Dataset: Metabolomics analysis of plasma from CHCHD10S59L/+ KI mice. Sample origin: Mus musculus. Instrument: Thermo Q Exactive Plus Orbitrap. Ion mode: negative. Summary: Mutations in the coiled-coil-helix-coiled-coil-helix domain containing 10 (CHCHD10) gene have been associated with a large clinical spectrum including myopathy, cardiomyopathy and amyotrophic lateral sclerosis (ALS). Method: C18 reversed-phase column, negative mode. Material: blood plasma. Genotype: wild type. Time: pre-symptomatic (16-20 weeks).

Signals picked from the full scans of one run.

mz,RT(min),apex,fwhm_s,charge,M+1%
271.228,12.56,1.1e6,7,-,-
529.266,12.56,3.5e5,3,-,-
128.698,12.56,2.6e5,3,-,-
395.154,12.57,5.6e5,3,-,-
298.157,12.57,2.4e5,5,-,-
511.958,12.57,2.8e5,3,-,-
364.219,12.58,3.0e5,3,-,-
128.699,12.58,2.2e5,2,-,-
712.231,12.58,5.6e5,6,-,-
832.503,12.58,3.1e5,3,-,-
830.487,12.58,3.0e5,4,-,-
87.007,12.58,2.5e5,9,-,-
131.034,12.58,2.2e5,5,-,-
718.248,12.59,8.1e5,7,-,-
297.235,12.59,3.7e5,4,-,-
431.203,12.59,3.4e5,4,-,-
378.151,12.59,3.3e5,3,-,-
118.926,12.59,3.2e5,4,-,-
585.274,12.59,2.5e5,2,-,-
570.311,12.59,7.4e5,6,1,43
173.925,12.59,4.9e5,12,-,-
113.023,12.59,2.4e5,7,-,-
651.264,12.59,1.2e6,6,1,18
385.260,12.59,6.8e5,2,-,-
323.223,12.59,3.7e5,3,-,-
512.576,12.59,2.7e5,5,-,-
145.923,12.60,3.6e5,2,-,-
75.007,12.60,3.5e5,4,-,-
612.194,12.60,3.1e5,8,-,-
363.216,12.60,1.1e6,5,-,-
132.867,12.61,3.5e5,1,-,-
101.023,12.62,2.1e5,3,-,-
597.322,12.62,1.9e5,3,-,-
529.283,12.63,4.3e5,3,-,-
643.232,12.63,3.4e5,11,-,-
660.201,12.63,2.3e5,6,-,-
269.213,12.63,7.1e5,4,1,22
570.229,12.63,4.0e5,10,-,-
422.141,12.63,3.6e5,2,-,-
393.138,12.63,6.1e5,3,-,-
429.187,12.63,3.2e5,6,-,-
631.351,12.63,2.3e5,3,-,-
502.292,12.63,2.1e5,4,-,-
361.200,12.64,9.7e5,6,1,28
377.162,12.65,7.4e5,13,-,-
118.926,12.65,3.8e5,2,-,-
419.154,12.65,2.8e5,2,-,-
511.966,12.65,2.3e5,5,-,-
634.266,12.65,8.7e5,6,-,-
710.215,12.65,7.2e5,10,-,-
417.138,12.65,3.0e5,3,-,-
666.203,12.65,2.3e5,4,-,-
696.236,12.65,2.1e5,6,-,-
591.354,12.65,2.0e5,2,-,-
113.988,12.66,3.1e5,6,-,-
119.034,12.66,2.7e5,26,-,-
385.200,12.66,3.8e5,4,-,-
394.976,12.66,2.3e5,8,-,-
315.197,12.67,3.9e5,4,-,-
702.253,12.67,2.8e5,5,-,-
118.926,12.67,3.3e5,3,-,-
255.197,12.67,1.8e5,4,-,-
243.197,12.68,1.3e6,3,1,14
271.228,12.68,9.1e5,4,1,20
711.219,12.68,2.7e5,7,-,-
423.171,12.68,1.9e5,7,-,-
341.213,12.68,1.4e6,3,1,28
642.228,12.68,1.3e6,9,-,-
649.248,12.68,9.9e5,10,-,-
628.249,12.68,3.1e5,6,-,-
315.255,12.68,2.6e5,4,-,-
638.214,12.68,2.6e5,6,-,-
311.223,12.69,8.7e5,5,-,-
583.255,12.69,2.5e5,4,-,-
599.321,12.69,2.2e5,2,-,-
512.573,12.69,1.9e5,4,-,-
469.365,12.70,3.0e5,3,-,-
635.269,12.70,2.5e5,7,-,-
121.028,12.70,2.1e5,1,-,-
89.023,12.70,1.3e6,47,-,-
716.232,12.70,1.2e6,9,-,-
207.051,12.70,4.1e5,31,-,-
555.311,12.70,2.3e5,3,-,-
117.918,12.71,1.1e6,4,-,-
784.220,12.71,4.6e5,8,1,38
312.227,12.71,1.9e5,5,-,-
717.236,12.72,4.0e5,8,-,-
445.150,12.73,2.0e5,7,-,-
529.267,12.73,1.9e5,6,-,-
471.312,12.73,1.9e5,4,-,-
118.926,12.73,3.8e5,2,-,-
778.204,12.73,3.2e5,9,1,42
631.350,12.74,2.4e5,5,-,-
321.205,12.74,2.4e5,4,-,-
299.223,12.74,1.3e6,3,1,18
68.994,12.74,1.3e6,153,-,-
84.989,12.74,2.3e5,24,-,-
479.204,12.75,3.2e5,3,1,26
118.926,12.75,3.0e5,3,-,-
411.216,12.76,9.8e5,3,1,25
